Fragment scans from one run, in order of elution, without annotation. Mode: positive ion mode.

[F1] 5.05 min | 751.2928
x=115.9240 y=895; x=168.1086 y=799; x=190.1244 y=1246; x=227.1119 y=831; x=229.1128 y=862; x=424.7149 y=958; x=437.1877 y=9999; x=438.1973 y=4504; x=453.9713 y=991; x=632.4793 y=862; x=648.1093 y=1150; x=668.0624 y=895; x=700.0374 y=831; x=744.9373 y=895

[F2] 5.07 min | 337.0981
x=149.1326 y=665; x=150.0549 y=349; x=200.0340 y=466; x=201.0162 y=383; x=228.9011 y=316; x=235.1530 y=449; x=236.2370 y=466; x=272.9632 y=516; x=275.2777 y=316; x=279.1186 y=599; x=284.0668 y=349; x=311.1910 y=316; x=323.0330 y=383; x=337.0988 y=9999

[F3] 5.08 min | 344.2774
x=85.0271 y=3488; x=147.0608 y=420; x=171.0334 y=517; x=216.0568 y=582; x=221.0272 y=420; x=251.0004 y=436; x=276.1949 y=468; x=277.0511 y=420; x=285.2043 y=1211; x=286.2055 y=679; x=317.1812 y=614; x=325.2591 y=1066; x=339.0132 y=420; x=344.2759 y=9999

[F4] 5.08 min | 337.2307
x=95.0847 y=5073; x=149.0099 y=4765; x=152.9798 y=3536; x=154.8851 y=3382; x=159.0767 y=3844; x=210.9005 y=3382; x=229.1899 y=5381; x=229.9824 y=3844; x=238.8755 y=4306; x=250.9132 y=3998; x=265.0155 y=3690; x=329.1742 y=5229; x=331.1718 y=3998; x=337.2299 y=9999

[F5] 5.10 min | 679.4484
x=133.0840 y=906; x=210.1155 y=1021; x=307.6951 y=751; x=317.0918 y=597; x=333.0746 y=616; x=409.9668 y=828; x=434.4568 y=636; x=514.3925 y=597; x=523.0107 y=674; x=583.2896 y=771; x=622.0170 y=1002; x=666.7808 y=559; x=672.6644 y=616; x=679.4554 y=9999

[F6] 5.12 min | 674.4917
x=89.0578 y=5454; x=102.0656 y=6908; x=117.0888 y=8910; x=133.0866 y=9999; x=147.1230 y=6000; x=168.0984 y=8363; x=175.1359 y=7455; x=221.1317 y=5820; x=250.9586 y=8183; x=258.1142 y=6181; x=313.0223 y=6908; x=345.9679 y=5820; x=459.9219 y=7997; x=674.4819 y=6181

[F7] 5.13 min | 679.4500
x=146.0932 y=422; x=166.0912 y=236; x=174.9919 y=230; x=271.1628 y=217; x=306.8856 y=255; x=364.3514 y=248; x=376.7806 y=199; x=406.3863 y=329; x=417.9677 y=230; x=538.5058 y=310; x=595.9755 y=205; x=639.9719 y=242; x=677.3560 y=248; x=679.4498 y=9999

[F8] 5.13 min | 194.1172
x=107.0481 y=465; x=122.0941 y=610; x=133.9680 y=668; x=135.0459 y=2064; x=169.9564 y=640; x=194.1149 y=9999

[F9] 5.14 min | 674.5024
x=87.1031 y=4799; x=117.0882 y=8134; x=156.9377 y=4133; x=199.1233 y=4133; x=210.1261 y=4533; x=243.0969 y=4399; x=270.1220 y=5468; x=464.0222 y=3999; x=519.8801 y=4399; x=536.4943 y=4267; x=611.6944 y=3999; x=617.2877 y=4267; x=623.0217 y=4133; x=674.4993 y=9999

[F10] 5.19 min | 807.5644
x=357.2732 y=1952; x=388.1811 y=435; x=415.2786 y=9999; x=416.2810 y=3496; x=417.2867 y=843; x=433.2372 y=534; x=433.2896 y=1446; x=434.2837 y=1446; x=560.1425 y=464; x=603.4719 y=506; x=700.9975 y=632; x=763.8635 y=520; x=804.6281 y=590; x=807.5600 y=548

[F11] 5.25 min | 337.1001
x=103.0730 y=462; x=151.0719 y=495; x=196.0097 y=462; x=200.9878 y=429; x=215.9712 y=511; x=223.9263 y=478; x=276.0313 y=594; x=298.1275 y=544; x=305.0189 y=478; x=309.1701 y=528; x=330.9182 y=495; x=331.2060 y=1221; x=335.2997 y=660; x=337.1005 y=9999

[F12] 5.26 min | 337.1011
x=86.0960 y=433; x=187.1410 y=621; x=193.0818 y=358; x=204.9278 y=414; x=230.1233 y=471; x=243.0007 y=358; x=243.0385 y=546; x=244.2241 y=414; x=288.8750 y=659; x=302.0145 y=584; x=304.1239 y=565; x=331.2138 y=377; x=335.1825 y=377; x=337.1042 y=9999

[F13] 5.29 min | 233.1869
x=99.9852 y=716; x=125.0946 y=1075; x=157.1185 y=847; x=161.0233 y=651; x=171.0623 y=1042; x=176.1521 y=1075; x=179.0635 y=521; x=203.1380 y=586; x=206.1143 y=912; x=217.1503 y=912; x=223.1749 y=586; x=224.1204 y=1172; x=230.0020 y=1108; x=233.1854 y=9999

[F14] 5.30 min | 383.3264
x=93.0682 y=939; x=173.1312 y=1033; x=189.1637 y=821; x=193.0038 y=1103; x=245.0438 y=868; x=257.2031 y=1127; x=271.2652 y=1080; x=333.0461 y=774; x=339.0008 y=821; x=365.3008 y=798; x=365.3282 y=892; x=381.1076 y=751; x=381.2385 y=2065; x=383.3268 y=9999

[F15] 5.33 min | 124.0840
x=85.9613 y=685; x=124.0857 y=9999

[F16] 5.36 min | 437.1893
x=101.0596 y=646; x=152.0228 y=669; x=164.0004 y=831; x=177.0018 y=646; x=202.9604 y=669; x=217.1781 y=739; x=219.0677 y=739; x=232.1285 y=669; x=283.0187 y=693; x=304.0782 y=646; x=311.8772 y=646; x=343.1052 y=1039; x=388.0596 y=762; x=437.1870 y=9999

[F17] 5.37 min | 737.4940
x=229.9315 y=1084; x=268.0033 y=1024; x=288.9580 y=783; x=296.9891 y=813; x=326.3262 y=1235; x=360.2242 y=934; x=428.8257 y=1084; x=437.2069 y=903; x=558.2508 y=1235; x=600.2974 y=1084; x=644.0321 y=843; x=648.6268 y=903; x=735.4210 y=783; x=737.4922 y=9999

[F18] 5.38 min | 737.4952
x=89.0588 y=436; x=118.0914 y=411; x=161.1192 y=373; x=278.0180 y=324; x=337.2774 y=399; x=459.9294 y=399; x=487.3174 y=423; x=535.7567 y=373; x=558.3453 y=423; x=581.3150 y=423; x=646.0151 y=436; x=730.6030 y=399; x=730.7717 y=336; x=737.4913 y=9999

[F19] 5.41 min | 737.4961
x=120.0686 y=157; x=124.0772 y=168; x=273.1710 y=233; x=439.2607 y=173; x=499.4393 y=195; x=510.0839 y=173; x=543.5409 y=173; x=599.5614 y=222; x=652.0226 y=162; x=674.8018 y=179; x=715.0718 y=211; x=734.5576 y=162; x=735.5374 y=233; x=737.4949 y=9999

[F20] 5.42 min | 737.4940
x=87.0432 y=353; x=117.0901 y=294; x=133.0690 y=252; x=184.0671 y=260; x=265.1632 y=453; x=313.0715 y=244; x=389.9102 y=361; x=389.9886 y=235; x=404.1154 y=252; x=427.9271 y=235; x=627.7231 y=395; x=694.0090 y=235; x=734.5482 y=252; x=737.4954 y=9999

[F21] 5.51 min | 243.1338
x=107.0839 y=594; x=163.1230 y=807; x=169.0143 y=499; x=173.1317 y=713; x=198.2029 y=760; x=201.0276 y=665; x=215.0207 y=522; x=219.1187 y=522; x=223.0354 y=380; x=243.1354 y=9999

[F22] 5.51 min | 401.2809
x=109.0956 y=709; x=140.9913 y=759; x=190.9550 y=759; x=207.1406 y=861; x=242.0631 y=734; x=256.9751 y=658; x=275.0897 y=734; x=279.2396 y=835; x=286.0614 y=658; x=356.9894 y=1012; x=373.0613 y=962; x=385.3584 y=759; x=394.9774 y=810; x=401.2859 y=9999

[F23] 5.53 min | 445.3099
x=171.0715 y=585; x=240.0315 y=702; x=276.2716 y=585; x=277.0889 y=818; x=281.1004 y=643; x=290.0871 y=673; x=295.1269 y=1053; x=319.0115 y=965; x=350.8850 y=731; x=355.1254 y=614; x=378.8521 y=760; x=437.1832 y=614; x=442.3540 y=848; x=445.3098 y=9999

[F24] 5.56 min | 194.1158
x=109.9494 y=764; x=129.0315 y=764; x=135.0506 y=831; x=136.0610 y=1096; x=137.0975 y=631; x=138.0602 y=764; x=149.0850 y=764; x=150.9912 y=598; x=151.0930 y=698; x=170.0146 y=1096; x=172.9789 y=964; x=194.1185 y=9999

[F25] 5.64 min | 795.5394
x=164.9229 y=530; x=184.0742 y=475; x=257.2293 y=622; x=391.1089 y=512; x=420.8082 y=768; x=428.0735 y=512; x=446.8444 y=530; x=527.0238 y=475; x=537.5039 y=1060; x=538.5101 y=622; x=646.0269 y=493; x=743.0663 y=567; x=791.6164 y=530; x=795.5443 y=9999

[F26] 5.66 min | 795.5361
x=177.1129 y=284; x=178.9756 y=227; x=242.9818 y=244; x=316.1506 y=276; x=406.4691 y=219; x=416.1212 y=219; x=528.2873 y=244; x=602.0351 y=227; x=658.1027 y=211; x=667.1012 y=211; x=732.0470 y=341; x=779.3721 y=244; x=793.6108 y=300; x=795.5352 y=9999

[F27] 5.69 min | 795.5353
x=104.9636 y=342; x=124.0817 y=214; x=227.9153 y=242; x=308.2884 y=228; x=331.2131 y=242; x=373.1929 y=257; x=529.5247 y=264; x=536.8982 y=221; x=539.5248 y=221; x=596.8102 y=264; x=711.0695 y=285; x=734.6905 y=228; x=746.0045 y=228; x=795.5408 y=9999

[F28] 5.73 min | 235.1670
x=83.0468 y=535; x=110.0725 y=379; x=116.0557 y=446; x=125.0316 y=401; x=136.0613 y=423; x=168.8633 y=401; x=210.9320 y=401; x=210.9714 y=579; x=211.9785 y=735; x=219.1324 y=1025; x=219.9640 y=668; x=224.9890 y=379; x=231.0968 y=623; x=235.1674 y=9999

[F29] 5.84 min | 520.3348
x=86.0950 y=1240; x=104.1044 y=854; x=183.0454 y=992; x=184.0715 y=9037; x=185.0765 y=1019; x=240.9178 y=1074; x=242.2782 y=937; x=267.9375 y=826; x=325.0033 y=937; x=348.7420 y=1350; x=481.9860 y=1019; x=486.2223 y=1185; x=517.2910 y=1157; x=520.3339 y=9999

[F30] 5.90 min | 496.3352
x=89.0595 y=358; x=120.0848 y=580; x=124.0832 y=432; x=125.0003 y=555; x=184.0725 y=9999; x=185.0747 y=1136; x=206.0806 y=395; x=282.0966 y=420; x=362.6556 y=383; x=379.2184 y=506; x=439.4990 y=457; x=493.3123 y=395; x=494.3543 y=395; x=496.3354 y=3420

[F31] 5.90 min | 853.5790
x=80.0530 y=810; x=104.1096 y=676; x=161.9953 y=702; x=204.0875 y=676; x=228.0931 y=702; x=231.0832 y=757; x=246.0072 y=1027; x=313.2221 y=649; x=340.8403 y=730; x=366.1779 y=649; x=517.2316 y=649; x=795.0557 y=676; x=832.6376 y=838; x=853.5754 y=9999

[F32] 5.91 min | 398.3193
x=85.0274 y=5683; x=95.0812 y=1237; x=133.0663 y=1003; x=136.0549 y=870; x=159.0031 y=870; x=219.2142 y=1237; x=226.2162 y=903; x=255.1611 y=936; x=273.0349 y=1103; x=305.1608 y=1003; x=337.1072 y=1003; x=343.2152 y=1405; x=344.4104 y=970; x=398.3246 y=9999

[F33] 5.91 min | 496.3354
x=86.0958 y=232; x=104.1043 y=312; x=155.0108 y=452; x=173.0200 y=312; x=184.0721 y=9999; x=185.0724 y=878; x=210.8993 y=210; x=313.2693 y=253; x=465.9097 y=226; x=493.2396 y=205; x=493.6677 y=221; x=496.3335 y=5146

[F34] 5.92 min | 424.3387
x=81.0661 y=988; x=85.0269 y=2485; x=175.1476 y=778; x=184.9964 y=839; x=232.9951 y=898; x=279.1144 y=868; x=292.0676 y=808; x=300.0226 y=1496; x=322.1389 y=1078; x=330.9391 y=1467; x=378.8185 y=808; x=412.0446 y=1018; x=422.3268 y=2036; x=424.3368 y=9999

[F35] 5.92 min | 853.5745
x=133.0857 y=408; x=167.0113 y=380; x=191.0390 y=394; x=331.0251 y=465; x=397.2915 y=423; x=428.9252 y=451; x=472.9597 y=465; x=505.4289 y=394; x=607.2145 y=408; x=659.3309 y=366; x=685.9996 y=662; x=787.9752 y=394; x=806.0176 y=535; x=853.5778 y=9999

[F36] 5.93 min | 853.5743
x=197.1694 y=328; x=323.0158 y=380; x=409.7102 y=432; x=422.2269 y=315; x=470.2885 y=367; x=554.2559 y=341; x=569.0137 y=367; x=674.3214 y=419; x=735.8878 y=380; x=735.9999 y=341; x=790.1093 y=485; x=817.0407 y=393; x=851.5692 y=315; x=853.5773 y=9999

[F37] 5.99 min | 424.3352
x=85.0276 y=2472; x=90.9708 y=455; x=144.1043 y=715; x=177.1571 y=569; x=178.0821 y=601; x=262.9666 y=471; x=277.0183 y=488; x=337.1955 y=715; x=347.0240 y=471; x=355.2285 y=764; x=356.2236 y=569; x=422.2318 y=488; x=422.3177 y=651; x=424.3382 y=9999

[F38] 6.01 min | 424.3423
x=81.0693 y=503; x=85.0266 y=2464; x=86.0282 y=485; x=165.0942 y=503; x=189.0373 y=521; x=198.0510 y=612; x=263.2166 y=467; x=297.0144 y=521; x=313.2012 y=467; x=320.9851 y=576; x=335.8000 y=594; x=355.2106 y=612; x=385.1781 y=558; x=424.3363 y=9999

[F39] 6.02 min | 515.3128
x=125.0005 y=608; x=195.9774 y=635; x=203.0592 y=873; x=210.1521 y=662; x=244.9464 y=846; x=340.2965 y=820; x=429.2356 y=741; x=459.1272 y=952; x=459.2482 y=820; x=467.2059 y=741; x=499.2879 y=741; x=513.2297 y=635; x=513.3077 y=873; x=515.3122 y=9999

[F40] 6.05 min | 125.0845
x=84.0452 y=9999; x=84.9516 y=6568; x=102.9692 y=8284; x=108.0444 y=7429

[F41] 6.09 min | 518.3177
x=104.1085 y=2040; x=105.1120 y=726; x=146.9796 y=1666; x=184.0724 y=2137; x=283.0191 y=666; x=313.2679 y=726; x=437.1962 y=647; x=445.4085 y=647; x=459.2393 y=2903; x=460.2548 y=1020; x=475.2089 y=706; x=515.3132 y=2529; x=515.8084 y=823; x=518.3160 y=9999

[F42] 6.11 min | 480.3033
x=124.9981 y=853; x=126.0489 y=918; x=243.0926 y=1213; x=253.1348 y=853; x=324.0884 y=853; x=339.0672 y=853; x=339.2887 y=9999; x=340.2903 y=4721; x=375.1860 y=885; x=381.1104 y=1114; x=411.8363 y=885; x=413.0964 y=1049; x=478.3032 y=1705; x=480.3052 y=4196

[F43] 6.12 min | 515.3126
x=86.0944 y=1899; x=104.1062 y=6240; x=136.0121 y=768; x=146.9812 y=970; x=154.9489 y=687; x=184.0737 y=2688; x=240.0997 y=808; x=313.2654 y=3010; x=419.2412 y=990; x=459.2458 y=9394; x=460.2513 y=1838; x=513.4738 y=808; x=513.8027 y=808; x=515.3148 y=9999

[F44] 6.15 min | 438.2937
x=95.0825 y=787; x=98.9815 y=820; x=173.0773 y=918; x=230.0729 y=853; x=266.2844 y=3640; x=267.2867 y=2065; x=284.2935 y=853; x=285.2411 y=918; x=285.3001 y=1082; x=292.1009 y=820; x=325.0880 y=853; x=382.9572 y=885; x=417.8009 y=853; x=438.2954 y=9999

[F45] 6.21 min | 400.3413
x=85.0260 y=1857; x=212.9226 y=561; x=219.9269 y=657; x=258.9378 y=600; x=261.1277 y=580; x=266.1599 y=619; x=341.2652 y=774; x=343.2639 y=638; x=348.1202 y=851; x=378.7468 y=503; x=382.0028 y=657; x=383.0031 y=638; x=398.3253 y=1817; x=400.3386 y=9999

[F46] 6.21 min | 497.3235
x=86.0966 y=330; x=104.1068 y=3403; x=105.1111 y=305; x=124.9990 y=1061; x=184.0728 y=9999; x=185.0775 y=414; x=258.1072 y=288; x=313.2729 y=565; x=478.3271 y=702

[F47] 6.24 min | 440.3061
x=155.0099 y=1734; x=228.9782 y=1301; x=266.2825 y=6396; x=267.2924 y=1057; x=268.2838 y=1219; x=284.3076 y=1815; x=307.0841 y=922; x=345.9190 y=1084; x=377.2212 y=1003; x=420.2768 y=2221; x=421.2925 y=948; x=426.7630 y=1030; x=435.1732 y=922; x=438.2924 y=9999

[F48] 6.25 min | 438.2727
x=130.8835 y=875; x=218.1985 y=1027; x=230.1070 y=936; x=242.2868 y=966; x=266.2839 y=9999; x=267.2881 y=2658; x=268.2853 y=2083; x=284.2944 y=5528; x=310.9406 y=997; x=323.2591 y=906; x=364.2529 y=936; x=420.2799 y=1238; x=421.3748 y=1631; x=436.1139 y=1419

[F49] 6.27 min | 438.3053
x=98.9845 y=1094; x=137.0084 y=1022; x=155.0092 y=3209; x=216.2086 y=1313; x=239.1718 y=1131; x=266.2845 y=9999; x=267.2844 y=1277; x=268.2908 y=1204; x=284.2936 y=3721; x=359.2037 y=1022; x=364.2572 y=1022; x=418.3382 y=1131; x=420.2851 y=2043; x=421.2883 y=1022

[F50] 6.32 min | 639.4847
x=321.1576 y=241; x=321.2095 y=1501; x=322.2117 y=672; x=337.1029 y=387; x=339.2199 y=8642; x=340.2250 y=1221; x=357.2292 y=9892; x=358.2339 y=1927; x=359.2192 y=258; x=360.2279 y=308; x=375.2419 y=4929; x=376.2437 y=1210; x=377.2416 y=297; x=639.4842 y=9999

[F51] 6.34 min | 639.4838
x=321.1956 y=912; x=321.2058 y=1022; x=337.1015 y=732; x=339.2177 y=9999; x=340.2219 y=1754; x=357.2285 y=8783; x=358.2346 y=1658; x=366.0901 y=511; x=367.8513 y=552; x=375.2383 y=3081; x=376.2388 y=608; x=531.1896 y=483; x=544.3077 y=608; x=639.4838 y=8520

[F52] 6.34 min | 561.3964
x=161.0618 y=317; x=163.0530 y=270; x=193.1152 y=505; x=228.1565 y=352; x=229.8731 y=294; x=300.2620 y=270; x=357.2272 y=282; x=400.2195 y=376; x=408.2478 y=294; x=493.1289 y=258; x=517.4305 y=294; x=518.5226 y=388; x=559.2832 y=364; x=561.3944 y=9999

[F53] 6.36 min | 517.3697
x=104.1074 y=1551; x=179.1154 y=582; x=184.0734 y=3598; x=249.0636 y=560; x=319.0459 y=603; x=324.9661 y=539; x=339.2513 y=603; x=341.2709 y=560; x=368.1340 y=539; x=459.2451 y=2563; x=488.5730 y=625; x=493.1996 y=797; x=515.3176 y=1056; x=517.3704 y=9999

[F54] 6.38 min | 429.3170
x=85.0283 y=493; x=85.1054 y=648; x=169.9988 y=394; x=190.9709 y=408; x=195.1222 y=493; x=246.9894 y=408; x=348.1388 y=366; x=357.2264 y=366; x=375.2391 y=465; x=422.7579 y=549; x=426.3559 y=1169; x=427.3135 y=606; x=427.3581 y=3789; x=429.3183 y=9999

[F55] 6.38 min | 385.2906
x=82.9442 y=451; x=135.1057 y=665; x=177.0899 y=708; x=194.1073 y=579; x=283.9224 y=493; x=288.7023 y=708; x=289.6892 y=558; x=299.0003 y=536; x=311.2415 y=665; x=319.2436 y=622; x=346.9938 y=451; x=355.6875 y=880; x=357.2270 y=1566; x=385.2919 y=9999

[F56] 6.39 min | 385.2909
x=109.1042 y=714; x=121.0833 y=1330; x=134.9658 y=812; x=145.1001 y=682; x=147.1063 y=1039; x=172.1079 y=844; x=215.1828 y=909; x=250.7436 y=1299; x=319.9221 y=746; x=322.3067 y=746; x=339.2149 y=682; x=357.2273 y=1201; x=362.9568 y=1201; x=385.2916 y=9999

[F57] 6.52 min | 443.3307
x=85.1017 y=554; x=96.0443 y=443; x=111.0815 y=406; x=155.0807 y=406; x=176.9832 y=609; x=231.0583 y=424; x=259.0534 y=517; x=260.1028 y=461; x=331.2149 y=480; x=353.1660 y=554; x=397.2843 y=461; x=411.6640 y=424; x=441.3214 y=517; x=443.3309 y=9999

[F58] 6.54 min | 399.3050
x=85.0275 y=2920; x=106.0677 y=654; x=144.1016 y=1098; x=149.1326 y=1215; x=163.0224 y=701; x=227.1042 y=514; x=269.0118 y=724; x=308.1368 y=514; x=331.2140 y=537; x=341.2728 y=1355; x=375.1780 y=608; x=379.2750 y=608; x=392.2339 y=514; x=399.3052 y=9999

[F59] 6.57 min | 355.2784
x=90.9781 y=9711; x=113.0811 y=9142; x=163.1150 y=7715; x=231.0117 y=9424; x=255.1442 y=6001; x=283.2950 y=6858; x=295.2752 y=7140; x=309.0175 y=6858; x=313.3027 y=6570; x=331.3175 y=9999; x=331.9077 y=6570; x=338.3231 y=7427; x=339.1043 y=7140; x=353.2551 y=6001

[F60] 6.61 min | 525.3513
x=88.0396 y=2396; x=92.9968 y=1354; x=104.1098 y=1805; x=183.2170 y=1111; x=184.0760 y=1423; x=258.1060 y=1077; x=341.3071 y=8437; x=342.3099 y=1042; x=353.3047 y=1354; x=421.2767 y=1215; x=443.8078 y=1215; x=505.2968 y=1215; x=522.3449 y=2153; x=525.3551 y=9999

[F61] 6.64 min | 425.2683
x=85.0287 y=9999; x=86.0326 y=1345; x=95.0850 y=2466; x=135.1194 y=2018; x=143.1227 y=1345; x=144.1010 y=2018; x=151.1521 y=2512; x=208.9511 y=1525; x=259.0007 y=1525; x=286.1342 y=1435; x=289.1612 y=1435; x=335.2181 y=1479; x=381.3271 y=1525; x=423.1665 y=1929

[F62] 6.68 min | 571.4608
x=89.0643 y=2815; x=133.0857 y=3210; x=157.1405 y=1079; x=177.1121 y=2815; x=178.1085 y=737; x=313.1288 y=789; x=314.2735 y=842; x=327.2039 y=737; x=333.6634 y=947; x=336.6918 y=868; x=371.2259 y=9999; x=482.9956 y=789; x=553.4362 y=1894; x=571.4566 y=4973

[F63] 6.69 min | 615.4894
x=89.0588 y=9999; x=149.0882 y=2197; x=166.0924 y=3332; x=167.9702 y=2197; x=179.9730 y=2121; x=189.0531 y=2273; x=196.0188 y=2500; x=245.0892 y=1970; x=252.8135 y=2348; x=256.0746 y=1970; x=274.0936 y=2273; x=415.2559 y=5229; x=554.5195 y=2121; x=615.4891 y=2500

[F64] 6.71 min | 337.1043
x=109.0973 y=662; x=140.9737 y=861; x=156.1029 y=795; x=184.0755 y=596; x=210.9381 y=662; x=215.0664 y=596; x=261.9839 y=1027; x=264.2675 y=530; x=297.9255 y=828; x=299.0426 y=1059; x=319.2597 y=695; x=323.1039 y=596; x=335.1821 y=563; x=337.1052 y=9999

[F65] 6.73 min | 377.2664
x=89.0604 y=989; x=154.9471 y=634; x=177.1143 y=448; x=195.1231 y=2090; x=197.1565 y=410; x=291.0279 y=429; x=300.0215 y=429; x=309.0761 y=410; x=311.0078 y=615; x=321.0428 y=448; x=323.0736 y=373; x=335.2072 y=429; x=348.7413 y=560; x=377.2652 y=9999

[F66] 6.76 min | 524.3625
x=106.0486 y=440; x=125.0007 y=350; x=173.0233 y=301; x=184.0729 y=9999; x=185.0768 y=1018; x=339.2915 y=578; x=341.3036 y=2411; x=342.3211 y=334; x=353.1687 y=326; x=353.3042 y=529; x=354.2946 y=358; x=508.2954 y=383; x=509.4140 y=391; x=522.3577 y=709

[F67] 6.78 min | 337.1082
x=111.0045 y=604; x=137.0986 y=392; x=192.9197 y=294; x=198.0978 y=457; x=214.8364 y=440; x=217.9590 y=277; x=249.0830 y=294; x=276.0866 y=310; x=278.0461 y=440; x=290.8119 y=261; x=337.1034 y=9999

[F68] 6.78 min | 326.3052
x=77.0032 y=5533; x=95.0191 y=5957; x=95.0498 y=8301; x=95.0895 y=5108; x=135.1197 y=5320; x=152.0754 y=5108; x=236.1695 y=5533; x=245.2256 y=7023; x=275.1870 y=5533; x=281.2457 y=5533; x=286.1773 y=5957; x=293.8553 y=5957; x=306.1292 y=5320; x=309.2747 y=9999

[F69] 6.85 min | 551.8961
x=117.0902 y=9999; x=124.9973 y=4697; x=181.1280 y=4545; x=184.0768 y=5151; x=186.1232 y=6210; x=190.8340 y=4848; x=198.9713 y=4243; x=244.1684 y=5756; x=270.3246 y=4848; x=302.2124 y=4091; x=415.4695 y=4394; x=415.7187 y=4394; x=467.2274 y=4394; x=549.2717 y=7270

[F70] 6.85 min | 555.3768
x=81.0321 y=9374; x=97.1005 y=7504; x=100.9871 y=8436; x=109.0259 y=7191; x=117.0928 y=9061; x=128.9559 y=9999; x=158.0867 y=8123; x=353.2357 y=9061; x=404.1615 y=8436; x=404.3143 y=7504; x=461.2059 y=7817; x=493.2032 y=8123; x=513.2717 y=7817; x=552.6996 y=7504

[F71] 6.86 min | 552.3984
x=104.1068 y=5781; x=116.0698 y=4687; x=184.0723 y=9999; x=206.0557 y=4218; x=213.1107 y=4375; x=233.1756 y=5468; x=262.9312 y=5312; x=273.1827 y=4531; x=276.1180 y=4375; x=291.2138 y=3906; x=385.1321 y=4531; x=436.2375 y=4062; x=454.2520 y=3906; x=485.2066 y=4375

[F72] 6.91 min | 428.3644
x=80.9484 y=1144; x=85.0295 y=4038; x=144.0995 y=669; x=183.0958 y=561; x=198.8609 y=518; x=216.9855 y=626; x=220.8020 y=929; x=240.9930 y=561; x=336.3197 y=950; x=367.2844 y=561; x=367.9737 y=842; x=426.2914 y=648; x=426.3558 y=9999; x=426.4179 y=561

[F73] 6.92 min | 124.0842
x=101.9491 y=9999

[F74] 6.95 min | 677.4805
x=158.9685 y=1284; x=184.0736 y=8158; x=185.0721 y=1284; x=190.1151 y=1042; x=246.0840 y=1042; x=256.2689 y=1146; x=311.2989 y=1979; x=338.8135 y=1077; x=536.5396 y=4375; x=537.5407 y=2605; x=538.5175 y=4965; x=539.5239 y=2673; x=675.5548 y=2048; x=677.4724 y=9999

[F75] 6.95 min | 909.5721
x=306.0488 y=615; x=328.1897 y=615; x=386.9002 y=641; x=408.9799 y=695; x=525.2101 y=641; x=537.1590 y=668; x=643.5310 y=615; x=645.7275 y=802; x=689.0921 y=615; x=709.3685 y=722; x=758.0751 y=749; x=810.9984 y=668; x=906.4744 y=615; x=909.5675 y=9999

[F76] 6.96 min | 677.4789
x=89.0622 y=625; x=184.0712 y=3730; x=243.1562 y=643; x=372.7354 y=588; x=520.4498 y=607; x=534.5248 y=1232; x=536.5409 y=1360; x=537.5496 y=662; x=538.5128 y=2114; x=538.5355 y=1985; x=539.5036 y=901; x=675.2379 y=754; x=675.5451 y=717; x=677.4869 y=9999

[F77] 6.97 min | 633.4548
x=151.0369 y=634; x=215.0570 y=491; x=260.7189 y=736; x=274.0914 y=757; x=289.1948 y=491; x=368.2035 y=654; x=375.2951 y=491; x=542.2815 y=572; x=553.5994 y=716; x=555.1113 y=572; x=615.2679 y=552; x=631.0262 y=593; x=631.4722 y=532; x=633.4587 y=9999

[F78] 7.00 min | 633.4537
x=124.0676 y=459; x=133.0926 y=514; x=146.0936 y=624; x=177.1142 y=660; x=215.0113 y=477; x=249.1311 y=459; x=264.2699 y=1064; x=274.0922 y=881; x=289.1635 y=550; x=469.2157 y=532; x=590.4404 y=477; x=604.6035 y=624; x=613.3492 y=679; x=633.4537 y=9999

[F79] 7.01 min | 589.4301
x=93.0619 y=489; x=111.1183 y=471; x=310.7126 y=598; x=327.2932 y=797; x=343.1708 y=1413; x=364.2151 y=471; x=390.9214 y=417; x=427.2283 y=453; x=495.2323 y=471; x=520.9222 y=435; x=571.1343 y=399; x=579.2761 y=707; x=587.4006 y=489; x=589.4290 y=9999

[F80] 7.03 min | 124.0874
x=83.0619 y=759; x=124.0871 y=9999

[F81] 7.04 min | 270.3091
x=83.0855 y=6553; x=99.1217 y=6553; x=107.0900 y=9311; x=109.1067 y=7241; x=127.0631 y=6553; x=133.0754 y=8967; x=136.9312 y=7241; x=155.1770 y=8967; x=163.1118 y=6553; x=195.0910 y=9999; x=214.0716 y=8967; x=216.9141 y=6897; x=230.1464 y=8967; x=245.0433 y=6553

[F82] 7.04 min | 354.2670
x=95.0151 y=5000; x=184.0808 y=9999; x=221.2337 y=4229; x=225.1874 y=4872; x=245.0670 y=4102; x=297.0528 y=3847; x=299.0507 y=3716; x=303.3078 y=5254; x=310.3077 y=4487; x=313.2873 y=4229; x=320.3529 y=3589; x=332.2971 y=5254; x=352.2452 y=4872; x=354.2676 y=9744

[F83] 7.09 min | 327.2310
x=109.0942 y=843; x=110.0738 y=512; x=157.0158 y=753; x=165.1076 y=964; x=179.0916 y=843; x=193.0913 y=843; x=282.0033 y=693; x=286.3141 y=783; x=327.2330 y=9999

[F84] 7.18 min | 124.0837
x=83.0607 y=750; x=124.0872 y=9999

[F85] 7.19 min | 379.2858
x=119.0855 y=702; x=133.0866 y=702; x=155.9624 y=614; x=184.0748 y=673; x=218.1614 y=994; x=285.0580 y=673; x=309.1373 y=468; x=319.2173 y=936; x=337.1364 y=848; x=338.0785 y=673; x=377.2899 y=1316; x=379.2858 y=9999

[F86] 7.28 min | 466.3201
x=144.0776 y=1067; x=155.0131 y=1747; x=156.0178 y=842; x=175.1312 y=971; x=184.9717 y=842; x=198.0604 y=809; x=246.0602 y=1067; x=294.3196 y=9999; x=295.3174 y=971; x=296.3167 y=906; x=312.3295 y=2201; x=386.7881 y=842; x=429.1847 y=874; x=448.3291 y=1100

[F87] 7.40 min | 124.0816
x=84.9374 y=9999

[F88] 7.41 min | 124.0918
x=84.0564 y=9999

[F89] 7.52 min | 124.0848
x=83.0614 y=464; x=84.0434 y=227; x=108.0458 y=237; x=124.0876 y=9999

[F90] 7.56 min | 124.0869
x=111.9390 y=214; x=124.0878 y=9999

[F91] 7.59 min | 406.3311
x=81.0704 y=965; x=110.1042 y=702; x=113.0613 y=673; x=133.1062 y=760; x=173.0759 y=643; x=194.9416 y=643; x=200.8690 y=673; x=340.2062 y=702; x=357.2237 y=585; x=360.3216 y=1492; x=361.3262 y=731; x=374.3518 y=702; x=404.3165 y=1023; x=406.3320 y=9999

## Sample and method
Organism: Homo sapiens
Instrument: impact
Clinical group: healthy
Method: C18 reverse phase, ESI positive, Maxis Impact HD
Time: day 6
Extract: ethanol-water (9:1)
Material: feces
Project: Malawi Legume Study
Keywords: Stool, metabolomics
